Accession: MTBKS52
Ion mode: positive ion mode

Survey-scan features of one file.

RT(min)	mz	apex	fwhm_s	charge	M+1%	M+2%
15.55	646.640	2.4e1	5	-	-	-
15.55	142.994	2.4e1	5	-	-	-
15.55	642.605	1.8e1	6	-	-	-
15.55	603.565	1.7e1	6	-	-	-
15.55	456.459	1.4e1	5	-	-	-
15.56	606.594	4.1e1	4	-	-	-
15.56	522.516	3.5e1	4	-	-	-
15.56	511.504	2.1e1	3	-	-	-
15.56	541.554	1.9e1	10	-	-	-
15.56	509.488	1.7e1	3	-	-	-
15.56	689.665	1.5e1	7	-	-	-
15.56	109.520	9.1e0	7	-	-	-
15.57	550.544	4.6e1	5	-	-	-
15.57	165.998	3.8e1	5	-	-	-
15.57	520.490	2.9e1	14	-	-	-
15.57	563.543	2.3e1	7	-	-	-
15.57	605.600	2.1e1	6	-	-	-
15.57	170.103	1.2e1	5	-	-	-
15.57	504.444	9.1e0	4	-	-	-
15.57	490.451	8.8e0	4	-	-	-
15.58	508.491	3.3e1	7	-	-	-
15.58	677.669	2.0e1	5	-	-	-
15.58	656.614	2.0e1	5	-	-	-
15.58	137.973	1.4e1	3	-	-	-
15.58	497.484	9.2e0	4	-	-	-
15.58	284.922	3.7e1	3	-	-	-
15.58	567.573	2.6e1	9	-	-	-
15.58	482.484	1.8e1	5	-	-	-
15.58	542.572	1.7e1	3	-	-	-
15.58	629.596	1.2e1	3	-	-	-
15.59	624.647	3.8e1	6	-	-	-
15.59	648.650	3.7e1	7	-	-	-
15.59	138.982	2.9e1	19	-	-	-
15.59	523.514	2.1e1	13	-	-	-
15.59	690.685	2.0e1	6	-	-	-
15.59	617.592	2.0e1	5	-	-	-
15.59	547.500	1.5e1	10	-	-	-
15.59	494.817	1.4e1	4	-	-	-
15.59	171.155	1.0e1	7	-	-	-
15.59	928.270	9.1e0	4	-	-	-
15.60	568.576	3.7e1	6	-	-	-
15.60	662.656	3.4e1	14	-	-	-
15.60	496.489	3.1e1	5	-	-	-
15.60	650.652	2.8e1	3	-	-	-
15.60	633.624	1.8e1	4	-	-	-
15.60	526.438	1.0e1	7	-	-	-
15.61	245.884	3.4e1	5	-	-	-
15.61	577.560	3.3e1	3	-	-	-
15.61	652.672	2.8e1	5	-	-	-
15.61	555.583	2.2e1	3	-	-	-
15.61	575.545	2.2e1	6	-	-	-
15.61	686.657	2.1e1	6	-	-	-
15.61	715.196	1.9e1	6	-	-	-
15.62	616.577	3.7e1	12	-	-	-
15.62	565.559	2.9e1	4	-	-	-
15.62	581.578	2.2e1	4	-	-	-
15.62	605.581	2.0e1	7	-	-	-
15.63	636.645	3.9e1	4	-	-	-
15.63	596.609	3.7e1	5	-	-	-
15.63	496.482	2.6e1	3	-	-	-
15.63	595.591	2.3e1	5	-	-	-
15.63	549.514	2.2e1	7	-	-	-
15.63	555.569	2.1e1	7	-	-	-
15.63	584.617	1.7e1	5	-	-	-
15.63	673.661	1.2e1	5	-	-	-
15.63	699.660	1.0e1	8	-	-	-
15.64	142.992	2.3e1	5	-	-	-
15.64	525.524	1.9e1	11	-	-	-
15.64	103.960	1.8e1	12	-	-	-
15.64	704.702	1.6e1	6	-	-	-
15.64	545.492	1.5e1	5	-	-	-
15.64	570.604	1.4e1	7	-	-	-
15.64	543.572	8.1e0	5	-	-	-
15.64	568.585	4.6e1	17	-	-	-
15.64	284.916	3.8e1	8	-	-	-
15.64	632.623	3.6e1	6	-	-	-
15.64	142.996	2.6e1	12	-	-	-
15.64	102.128	2.5e1	5	-	-	-
15.64	407.349	1.8e1	4	-	-	-
15.64	286.918	1.6e1	4	-	-	-
15.65	644.615	2.9e1	5	-	-	-
15.65	665.672	1.7e1	8	-	-	-
15.65	137.973	1.4e1	8	-	-	-
15.65	928.237	1.3e1	5	-	-	-
15.65	124.965	6.1e0	6	-	-	-
15.66	622.634	4.4e1	8	-	-	-
15.66	588.546	3.6e1	14	-	-	-
15.66	630.600	3.1e1	4	-	-	-
15.66	664.680	3.0e1	10	-	-	-
15.66	676.659	2.2e1	3	-	-	-
15.66	706.717	1.7e1	5	-	-	-
15.66	720.698	1.5e1	5	-	-	-
15.66	157.094	9.7e0	5	-	-	-
15.67	562.541	4.4e1	11	-	-	-
15.67	554.570	4.3e1	8	-	-	-
15.67	526.534	3.8e1	4	-	-	-
15.67	512.527	3.1e1	17	-	-	-
15.67	579.581	2.8e1	4	-	-	-
15.67	535.505	2.3e1	6	-	-	-
15.67	732.723	1.3e1	6	-	-	-
15.67	102.509	6.1e0	3	-	-	-
15.68	604.579	4.8e1	15	-	-	-
15.68	608.608	4.3e1	9	-	-	-
15.68	624.656	3.0e1	7	-	-	-
15.68	586.541	2.9e1	12	-	-	-
15.68	577.570	2.5e1	3	-	-	-
15.68	651.669	1.7e1	4	-	-	-
15.68	480.456	1.6e1	3	-	-	-
15.68	557.604	7.3e0	4	-	-	-
15.69	548.519	3.9e1	9	-	-	-
15.69	617.587	2.3e1	3	-	-	-
15.69	672.654	2.0e1	5	-	-	-
15.69	182.195	1.6e1	16	-	-	-
15.69	551.545	3.3e1	4	-	-	-
15.69	565.548	2.8e1	6	-	-	-
15.69	621.613	2.4e1	11	-	-	-
15.69	136.027	1.4e1	11	-	-	-
15.70	644.623	2.9e1	5	-	-	-
15.70	569.590	2.7e1	4	-	-	-
15.70	103.961	2.2e1	6	-	-	-
15.70	518.469	2.0e1	11	-	-	-
15.70	572.521	1.8e1	4	-	-	-
15.70	558.484	1.7e1	5	-	-	-
15.70	140.960	1.7e1	3	-	-	-
15.70	716.691	1.5e1	4	-	-	-
15.70	102.098	1.5e1	5	-	-	-
15.70	689.682	1.4e1	8	-	-	-
15.70	584.490	1.0e1	5	-	-	-
15.70	735.720	7.1e0	5	-	-	-
15.70	340.346	7.1e0	5	-	-	-
15.71	596.604	4.1e1	6	-	-	-
15.71	186.983	3.2e1	4	-	-	-
15.71	546.508	3.1e1	5	-	-	-
15.71	675.678	2.5e1	5	-	-	-
15.71	633.615	2.5e1	8	-	-	-
15.71	506.476	2.1e1	7	-	-	-
15.71	704.685	1.5e1	5	-	-	-
15.71	456.464	1.3e1	7	-	-	-
15.71	738.684	1.2e1	5	-	-	-
15.71	928.280	1.0e1	5	-	-	-
15.72	522.508	3.8e1	11	-	-	-
15.72	560.522	3.6e1	5	-	-	-
15.72	842.534	2.7e1	2	-	-	-
15.72	666.699	1.7e1	5	-	-	-
15.72	573.528	1.5e1	4	-	-	-
15.72	246.884	6.1e0	3	-	-	-
15.73	554.561	4.7e1	4	-	-	-
15.73	524.515	4.6e1	4	-	-	-
15.73	588.557	4.6e1	6	-	-	-
15.73	636.645	3.8e1	3	-	-	-
15.73	165.996	2.4e1	8	-	-	-
15.73	696.652	1.2e1	6	-	-	-
15.73	101.971	9.3e0	4	-	-	-
15.74	602.563	4.3e1	6	1	45	-
15.74	539.537	3.2e1	10	-	-	-
15.74	646.617	3.0e1	7	-	-	-
15.74	702.688	2.0e1	2	-	-	-
15.74	101.010	1.9e1	6	-	-	-
15.74	521.490	1.5e1	12	-	-	-
15.75	510.505	4.2e1	5	-	-	-
15.75	551.552	3.2e1	4	-	-	-
15.75	630.590	2.5e1	4	-	-	-
15.75	559.509	1.8e1	3	-	-	-
15.75	639.675	1.5e1	4	-	-	-
15.75	112.970	7.1e0	4	-	-	-
15.75	624.640	3.4e1	7	-	-	-
15.75	245.884	3.1e1	5	-	-	-
15.75	595.615	2.6e1	5	-	-	-
15.75	494.475	2.2e1	10	-	-	-
15.75	513.524	1.7e1	4	-	-	-
15.75	549.537	1.7e1	4	-	-	-
15.75	691.679	1.5e1	3	-	-	-
15.75	114.020	1.2e1	5	-	-	-
15.76	604.586	4.7e1	10	1	60	-
15.76	406.340	4.3e1	3	-	-	-
15.76	618.597	3.8e1	5	-	-	-
15.76	101.012	2.5e1	6	-	-	-
15.76	684.654	1.7e1	4	-	-	-
15.76	516.458	1.1e1	4	-	-	-
15.76	472.487	1.1e1	10	-	-	-
15.76	229.145	7.1e0	3	-	-	-
15.77	619.601	3.0e1	5	-	-	-
15.77	583.598	2.5e1	4	-	-	-
15.77	589.548	2.5e1	8	-	-	-
15.77	575.530	2.4e1	3	-	-	-
15.77	625.671	1.9e1	6	-	-	-
15.77	927.249	1.6e1	4	-	-	-
15.77	157.091	1.5e1	4	-	-	-
15.77	639.168	8.1e0	5	-	-	-
15.77	188.982	8.1e0	3	-	-	-
15.78	582.585	3.8e1	5	-	-	-
15.78	284.922	2.5e1	4	-	-	-
15.78	715.212	2.1e1	8	-	-	-
15.78	396.227	1.8e1	4	-	-	-
15.79	621.623	3.5e1	15	-	-	-
15.79	652.663	2.8e1	6	-	-	-
15.79	720.731	1.1e1	6	-	-	-
15.79	639.149	1.0e1	9	-	-	-
15.80	596.617	4.3e1	5	-	-	-
15.80	526.535	3.7e1	7	-	-	-
15.80	560.520	3.3e1	4	-	-	-
15.80	660.639	3.0e1	5	-	-	-
15.80	593.588	2.8e1	3	-	-	-
15.80	635.633	2.2e1	4	-	-	-
15.80	523.499	2.0e1	7	-	-	-
15.80	466.429	1.5e1	6	-	-	-
15.80	631.606	1.5e1	3	-	-	-
15.80	718.724	1.2e1	5	-	-	-
15.81	572.514	3.1e1	8	-	-	-
15.81	520.492	2.8e1	13	-	-	-
15.81	496.494	2.7e1	5	-	-	-
15.81	617.580	2.3e1	9	-	-	-
15.81	716.696	1.7e1	7	-	-	-
15.81	710.694	1.6e1	5	-	-	-
15.81	453.791	1.4e1	5	-	-	-
15.82	522.511	3.9e1	3	-	-	-
15.82	632.625	3.7e1	4	-	-	-
15.82	499.504	1.1e1	4	-	-	-
15.83	662.661	3.5e1	11	-	-	-
15.84	100.016	4.5e1	6	-	-	-
15.84	644.617	2.8e1	6	-	-	-
15.84	537.520	2.5e1	9	-	-	-
15.84	659.625	2.1e1	6	-	-	-
15.84	113.965	1.4e1	6	-	-	-
15.84	443.336	1.2e1	5	-	-	-
15.84	744.708	1.0e1	4	-	-	-
15.84	531.476	9.4e0	5	-	-	-
15.84	763.433	8.1e0	5	-	-	-
15.85	526.541	4.0e1	12	-	-	-
15.85	508.495	3.5e1	5	-	-	-
15.85	484.485	2.4e1	8	-	-	-
15.85	556.577	2.1e1	4	-	-	-
15.85	690.694	2.0e1	8	-	-	-
15.85	523.510	1.9e1	3	-	-	-
15.85	441.317	1.2e1	5	-	-	-
15.86	624.631	3.7e1	5	-	-	-
15.86	551.550	2.8e1	4	-	-	-
15.86	546.505	2.6e1	3	-	-	-
15.86	498.497	2.3e1	3	-	-	-
15.86	115.967	1.8e1	10	-	-	-
15.86	548.536	4.3e1	3	-	-	-
15.86	628.570	3.3e1	2	-	-	-
15.86	688.675	2.7e1	9	-	-	-
15.86	482.491	1.9e1	7	-	-	-
15.87	630.599	3.6e1	5	-	-	-
15.87	561.527	2.6e1	5	-	-	-
15.87	647.631	2.1e1	4	-	-	-
15.87	575.544	2.1e1	5	-	-	-
15.87	493.468	1.1e1	4	-	-	-
15.88	560.519	3.5e1	11	-	-	-
15.88	103.962	2.2e1	7	-	-	-
15.88	286.904	1.6e1	4	-	-	-
15.88	149.932	6.1e0	7	-	-	-
15.89	145.959	2.8e1	8	-	-	-
15.90	146.984	3.6e1	11	-	-	-
15.90	603.571	2.7e1	11	-	-	-
15.90	511.497	2.0e1	4	-	-	-
15.90	694.700	1.4e1	7	-	-	-
15.90	760.737	6.1e0	4	-	-	-
15.91	524.517	4.0e1	6	-	-	-
15.91	644.605	3.0e1	4	-	-	-
15.91	666.700	3.0e1	3	-	-	-
15.91	586.530	1.8e1	4	-	-	-
15.91	714.679	1.8e1	4	-	-	-
15.91	492.454	1.4e1	3	-	-	-
15.91	486.510	1.3e1	5	-	-	-
15.91	495.472	1.3e1	6	-	-	-
15.91	696.651	1.3e1	5	-	-	-
15.91	742.701	8.1e0	4	-	-	-
15.91	618.593	4.6e1	6	-	-	-
15.91	676.669	3.1e1	8	-	-	-
15.91	563.531	3.0e1	4	-	-	-
15.91	609.612	2.5e1	10	-	-	-
15.91	626.651	2.3e1	6	-	-	-
15.91	679.687	1.4e1	6	-	-	-
15.91	613.554	1.3e1	4	-	-	-
15.92	632.620	4.4e1	4	1	49	-
15.92	648.634	3.6e1	3	-	-	-
15.92	616.580	3.6e1	13	-	-	-
15.92	241.888	2.1e1	7	-	-	-
15.92	555.578	2.0e1	7	-	-	-
15.92	663.653	2.0e1	4	-	-	-
15.92	506.484	1.8e1	5	-	-	-
15.93	623.636	3.8e1	7	-	-	-
15.93	614.551	3.3e1	6	-	-	-
15.93	692.691	2.5e1	4	-	-	-
15.93	532.489	2.3e1	7	-	-	-
15.93	284.919	2.2e1	5	-	-	-
15.93	675.661	2.0e1	3	-	-	-
15.93	715.189	1.8e1	5	-	-	-
15.94	536.526	4.6e1	11	1	38	-
15.94	534.507	3.5e1	6	-	-	-
15.94	664.674	3.4e1	14	-	-	-
15.94	565.555	3.3e1	18	-	-	-
15.94	101.513	1.5e1	7	-	-	-
15.94	105.958	1.2e1	2	-	-	-
15.95	574.544	4.0e1	6	-	-	-
15.95	223.995	3.6e1	3	-	-	-
15.95	579.575	3.6e1	5	-	-	-
15.95	577.554	3.2e1	8	-	-	-
15.95	142.990	2.3e1	4	-	-	-
15.95	575.538	2.2e1	4	-	-	-
15.95	170.101	1.2e1	11	-	-	-
15.96	524.523	4.7e1	3	1	48	-
15.96	570.590	2.9e1	6	-	-	-
15.96	628.574	2.9e1	3	-	-	-
15.96	682.653	2.2e1	5	-	-	-
15.96	556.582	2.1e1	4	-	-	-
15.96	670.635	2.0e1	5	-	-	-
15.96	730.719	1.8e1	4	-	-	-
15.97	548.518	4.4e1	6	-	-	-
15.97	648.642	4.0e1	14	-	-	-
15.97	610.627	3.9e1	5	-	-	-
15.97	553.558	2.9e1	5	-	-	-
15.97	157.084	1.5e1	6	-	-	-
15.97	637.646	2.7e1	6	-	-	-
15.97	572.522	2.0e1	5	-	-	-
15.97	661.640	1.5e1	4	-	-	-
15.97	504.455	1.0e1	8	-	-	-
15.98	524.518	4.8e1	11	-	-	-
15.98	618.606	4.4e1	3	-	-	-
15.98	574.529	3.0e1	4	-	-	-
15.98	141.002	2.9e1	5	-	-	-
15.98	659.638	1.8e1	5	-	-	-
15.98	640.671	1.5e1	4	-	-	-
15.99	512.526	3.3e1	6	-	-	-
15.99	591.567	3.0e1	3	-	-	-
15.99	600.422	2.8e1	3	-	-	-
15.99	625.637	1.8e1	7	-	-	-
16.00	604.583	4.8e1	5	-	-	-
16.00	586.531	2.4e1	3	-	-	-
16.00	482.478	2.3e1	5	-	-	-
16.00	716.691	2.2e1	8	-	-	-
16.00	706.694	1.8e1	5	-	-	-
16.00	453.790	1.4e1	6	-	-	-
16.01	540.556	4.4e1	10	-	-	-
16.01	539.542	3.7e1	20	-	-	-
16.01	406.334	3.2e1	13	-	-	-
16.01	530.476	1.5e1	8	-	-	-
16.01	725.699	1.1e1	6	-	-	-
16.02	581.580	3.7e1	4	-	-	-
16.02	522.506	3.5e1	7	-	-	-
16.02	652.669	3.2e1	3	-	-	-
16.02	688.661	2.5e1	4	-	-	-
16.02	546.501	2.4e1	4	-	-	-
16.02	542.558	2.3e1	6	-	-	-
16.02	241.892	2.0e1	10	-	-	-
16.02	138.976	1.4e1	11	-	-	-
16.02	143.962	4.6e1	3	-	-	-
16.02	624.641	3.9e1	3	-	-	-
16.02	632.628	3.8e1	4	-	-	-
16.02	273.176	2.6e1	5	-	-	-
16.02	484.486	1.9e1	5	-	-	-
16.02	124.087	1.2e1	2	-	-	-
16.02	454.436	6.8e0	5	-	-	-
16.03	146.983	4.7e1	7	-	-	-
16.03	567.563	3.6e1	8	-	-	-
16.03	534.504	3.3e1	6	-	-	-
16.03	569.580	2.9e1	5	-	-	-
16.03	645.610	2.5e1	3	-	-	-
16.03	543.459	1.0e1	5	-	-	-
16.04	644.603	3.5e1	4	-	-	-
16.04	494.471	2.1e1	3	-	-	-
16.04	613.637	1.0e1	4	-	-	-
16.05	633.615	2.6e1	3	-	-	-
16.05	413.275	2.2e1	6	-	-	-
16.06	522.513	3.8e1	6	-	-	-
16.06	574.542	3.7e1	5	-	-	-
16.06	553.551	3.5e1	15	-	-	-
16.06	651.671	2.7e1	4	-	-	-
16.06	507.481	1.2e1	5	-	-	-
16.07	686.666	2.4e1	4	-	-	-
16.07	497.491	1.4e1	9	-	-	-
16.07	701.713	7.1e0	4	-	-	-
16.08	632.616	4.8e1	8	-	-	-
16.08	593.591	3.7e1	4	-	-	-
16.08	223.998	3.6e1	9	-	-	-
16.08	664.668	2.9e1	4	-	-	-
16.08	101.509	1.6e1	10	-	-	-
16.08	668.613	1.5e1	3	-	-	-
16.08	579.566	3.8e1	5	-	-	-
16.08	621.634	2.8e1	5	-	-	-
16.08	680.702	2.8e1	4	-	-	-
16.08	670.628	2.7e1	4	-	-	-
16.09	602.563	4.4e1	17	-	-	-
16.09	658.624	3.9e1	12	-	-	-
16.09	588.557	3.7e1	6	-	-	-
16.09	616.589	3.7e1	11	-	-	-
16.09	688.683	3.0e1	5	-	-	-
16.09	572.507	2.1e1	4	-	-	-
16.09	695.679	1.1e1	4	-	-	-
16.09	557.478	8.9e0	2	-	-	-
16.09	163.997	7.1e0	3	-	-	-
16.10	646.624	4.5e1	17	-	-	-
16.10	637.640	2.4e1	5	-	-	-
16.10	532.486	2.3e1	6	-	-	-
16.10	674.667	2.2e1	4	-	-	-
16.10	284.295	1.7e1	8	-	-	-
16.10	726.691	1.4e1	4	-	-	-
16.10	215.127	1.2e1	7	-	-	-
